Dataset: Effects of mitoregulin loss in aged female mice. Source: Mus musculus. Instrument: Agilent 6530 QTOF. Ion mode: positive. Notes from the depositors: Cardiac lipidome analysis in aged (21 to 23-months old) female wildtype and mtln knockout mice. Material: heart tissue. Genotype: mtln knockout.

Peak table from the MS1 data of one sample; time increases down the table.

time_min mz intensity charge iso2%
13.84 833.802 4.4e3 - -
13.84 1050.854 2.5e3 1 58
13.85 885.863 8.1e3 - -
13.85 857.829 5.4e3 1 32
13.85 1060.928 4.1e3 1 -
13.85 916.886 4.0e3 - -
13.85 1646.518 2.6e3 1 63
13.85 882.818 2.2e3 - -
13.87 962.827 1.4e4 1 -
13.87 866.820 1.3e4 1 21
13.87 1026.854 1.1e4 1 -
13.87 911.796 1.1e4 - -
13.87 1046.913 5.8e3 1 -
13.87 801.697 3.1e3 1 20
13.87 1639.475 3.1e3 1 -
13.87 1641.511 2.3e3 - -
13.87 941.777 2.1e3 - -
13.88 827.716 2.0e4 - -
13.88 843.688 4.7e3 1 26
13.88 1665.496 4.4e3 1 63
13.88 1634.492 1.8e3 - -
13.89 1658.457 4.5e3 1 -
13.89 1660.486 3.5e3 - -
13.89 1661.523 2.4e3 1 29
13.89 990.867 1.7e3 1 -
13.89 1653.501 1.7e3 1 65
13.90 869.706 1.4e4 1 26
13.90 1691.514 2.4e3 1 70
13.90 388.256 1.8e3 - -
13.91 1684.472 1.0e4 1 75
13.93 988.846 3.1e3 1 -
13.94 256.176 4.4e3 - -
13.94 1679.515 3.1e3 1 73
13.95 891.817 2.2e3 - -
13.96 186.059 1.6e4 - -
13.96 369.353 8.6e3 1 -
13.96 857.768 2.9e3 1 -
13.96 1042.816 2.9e3 1 -
13.97 666.624 4.9e3 1 18
13.97 289.293 3.7e3 - -
